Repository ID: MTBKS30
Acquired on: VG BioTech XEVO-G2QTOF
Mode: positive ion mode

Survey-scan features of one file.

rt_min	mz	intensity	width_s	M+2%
9.31	182.963	1.4e2	9	-
9.31	151.037	1.2e2	4	-
9.32	94.046	1.8e2	5	-
9.32	171.152	1.1e2	2	-
9.32	113.103	1.1e2	2	-
9.32	492.305	1.1e2	4	-
9.34	279.229	2.4e2	2	-
9.34	521.342	2.1e2	2	-
9.34	102.033	1.7e2	4	-
9.35	111.524	3.2e2	3	-
9.35	326.371	1.8e2	3	-
9.35	297.247	1.4e2	1	-
9.35	156.997	1.0e2	1	-
9.36	148.060	1.9e2	2	-
9.36	521.350	1.6e2	1	-
9.36	101.071	1.4e2	2	-
9.36	160.097	1.4e2	5	-
9.36	188.961	1.1e2	2	-
9.37	223.984	1.1e2	2	-
9.38	224.166	1.6e2	2	-
9.38	279.237	1.3e2	1	-
9.38	151.033	1.2e2	3	-
9.38	190.958	1.7e2	5	-
9.39	139.989	3.2e2	2	-
9.39	182.959	1.2e2	2	-
9.39	149.931	1.8e2	3	-
9.39	158.964	1.6e2	1	-
9.40	140.995	2.2e2	2	-
9.40	143.957	1.0e2	2	-
9.41	148.058	1.4e2	5	-
9.41	99.512	1.1e2	4	-
9.41	91.503	3.4e2	1	-
9.42	241.213	1.4e2	1	-
9.42	171.148	1.1e2	2	-
9.43	139.991	2.3e2	2	-
9.43	195.996	1.1e2	2	-
9.44	131.529	1.0e2	1	-
9.44	186.983	3.0e2	3	-
9.44	130.050	2.8e2	3	-
9.44	113.099	1.4e2	2	-
9.44	451.154	1.1e2	1	-
9.45	279.232	3.0e2	4	-
9.45	223.988	2.4e2	4	-
9.45	297.244	1.1e2	2	-
9.46	153.128	1.5e2	1	-
9.46	281.249	1.9e2	1	-
9.46	335.199	1.4e2	1	-
9.47	132.528	1.4e2	3	-
9.47	163.037	2.0e2	1	-
9.47	141.984	1.6e2	2	-
9.47	151.036	1.2e2	1	-
9.47	449.105	1.0e2	3	-
9.48	91.503	1.9e2	3	-
9.48	182.962	1.3e2	5	-
9.49	147.931	1.3e2	3	-
9.49	163.040	1.9e2	3	-
9.52	94.043	1.5e2	6	-
9.52	279.233	3.5e2	4	-
9.52	186.980	3.3e2	7	-
9.52	281.248	1.7e2	1	-
9.52	149.929	1.4e2	7	-
9.52	99.511	1.2e2	3	-
9.52	280.232	1.1e2	3	-
9.53	255.232	2.9e2	4	-
9.53	160.987	1.6e2	3	-
9.53	147.077	1.0e2	3	-
9.54	451.157	1.4e2	4	-
9.54	110.017	1.3e2	5	-
9.54	113.100	1.0e2	2	-
9.54	279.228	2.7e2	1	-
9.55	148.060	1.6e2	4	-
9.55	284.912	1.3e2	3	-
9.55	163.037	1.6e2	2	-
9.55	158.961	1.8e2	2	-
9.55	141.980	1.7e2	2	-
9.56	156.988	1.9e2	6	-
9.56	109.522	1.6e2	1	-
9.56	142.990	1.2e2	5	-
9.56	281.245	1.9e2	3	-
9.56	195.994	1.1e2	5	-
9.57	279.233	2.0e2	8	-
9.57	190.954	1.6e2	2	-
9.58	128.107	2.4e2	3	-
9.58	224.159	1.6e2	5	-
9.58	143.956	1.4e2	2	-
9.58	91.502	2.8e2	5	-
9.58	284.907	1.5e2	2	-
9.58	101.069	1.4e2	3	-
9.59	131.533	2.2e2	5	-
9.59	283.261	1.0e2	1	-
9.59	141.984	2.2e2	3	-
9.59	176.090	1.2e2	3	-
9.60	163.037	2.4e2	2	-
9.60	140.995	1.8e2	5	-
9.60	130.045	1.4e2	2	-
9.60	149.930	1.1e2	4	-
9.60	158.959	2.4e2	1	-
9.60	186.983	2.8e2	4	-
9.60	188.957	2.7e2	2	-
9.60	167.999	1.0e2	2	-
9.62	94.047	1.4e2	3	-
9.62	143.125	1.0e2	2	-
9.62	102.033	1.3e2	1	-
9.62	101.071	1.2e2	5	-
9.62	182.963	1.0e2	3	-
9.63	354.410	2.6e2	6	-
9.63	176.093	1.6e2	2	-
9.63	200.128	1.2e2	5	-
9.64	151.032	1.1e2	2	-
9.64	165.983	1.1e2	2	-
9.64	190.954	1.1e2	2	-
9.64	140.992	1.0e2	2	-
9.64	128.109	1.4e2	3	-
9.64	147.075	1.2e2	5	-
9.66	147.932	1.5e2	5	-
9.66	200.124	1.5e2	4	-
9.66	153.130	1.4e2	5	-
9.66	381.082	1.2e2	1	-
9.66	99.513	1.2e2	5	-
9.66	182.984	1.2e2	4	-
9.66	143.961	1.1e2	4	-
9.66	224.163	2.4e2	10	-
9.66	171.148	1.6e2	3	-
9.69	91.502	2.6e2	3	-
9.69	110.020	2.5e2	4	-
9.69	94.044	2.2e2	2	-
9.69	224.173	1.7e2	3	-
9.69	284.912	1.5e2	3	-
9.69	102.034	1.2e2	4	-
9.69	281.247	1.5e2	4	-
9.69	188.956	1.3e2	4	-
9.70	449.112	1.3e2	4	-
9.70	148.058	1.9e2	3	-
9.70	160.097	1.8e2	5	-
9.70	227.198	1.7e2	4	-
9.70	109.519	1.2e2	1	-
9.71	255.229	2.3e2	2	-
9.71	131.532	2.2e2	2	-
9.72	91.505	2.3e2	3	-
9.72	223.988	2.1e2	7	-
9.72	186.980	3.4e2	3	-
9.72	255.234	3.0e2	3	-
9.72	163.035	2.1e2	1	-
9.72	279.229	1.7e2	6	-
9.72	213.188	1.2e2	1	-
9.72	354.408	2.2e2	2	-
9.73	112.518	2.4e2	1	-
9.73	147.076	1.5e2	3	-
9.73	243.884	1.1e2	1	-
9.73	281.254	1.1e2	4	-
9.73	114.016	1.0e2	2	-
9.73	110.023	1.0e2	3	-
9.74	130.049	2.2e2	3	-
9.74	171.146	1.1e2	1	-
9.74	224.167	1.6e2	2	-
9.74	128.106	1.7e2	4	-
9.75	163.039	1.9e2	2	-
9.75	112.521	1.8e2	3	-
9.75	158.960	1.7e2	1	-
9.75	151.039	1.1e2	2	-
9.76	94.045	2.1e2	4	-
9.76	148.056	1.1e2	2	-
9.76	102.033	1.4e2	3	-
9.76	156.993	1.5e2	2	-
9.77	153.129	1.5e2	2	-
9.78	163.035	1.8e2	2	-
9.78	169.973	1.3e2	1	-
9.78	149.934	1.1e2	2	-
9.78	195.993	1.0e2	3	-
9.78	113.016	3.2e2	2	-
9.78	454.302	2.2e2	2	-
9.78	279.232	1.8e2	5	-
9.78	182.962	1.2e2	2	-
9.79	223.984	2.2e2	2	-
9.80	284.908	1.5e2	3	-
9.80	184.136	1.1e2	2	-
9.80	455.297	1.0e2	4	-
9.80	94.045	1.9e2	1	-
9.80	224.165	1.9e2	2	-
9.80	147.930	1.7e2	3	-
9.80	99.081	1.4e2	1	-
9.81	149.931	1.4e2	5	-
9.81	190.957	1.4e2	1	-
9.81	277.179	1.3e2	3	-
9.81	160.097	1.1e2	7	-
9.81	91.501	2.4e2	2	-
9.81	101.070	2.3e2	1	-
9.81	297.244	1.2e2	4	-
9.82	128.103	1.7e2	6	-
9.82	449.108	1.4e2	2	-
9.82	110.017	1.8e2	2	-
9.82	281.245	1.3e2	5	-
9.82	224.156	1.0e2	1	-
9.83	381.072	1.6e2	2	-
9.83	277.175	1.5e2	2	-
9.83	141.983	2.6e2	5	-
9.84	163.038	2.0e2	6	-
9.84	399.249	1.4e2	3	-
9.84	151.034	1.3e2	4	-
9.84	158.962	2.1e2	7	-
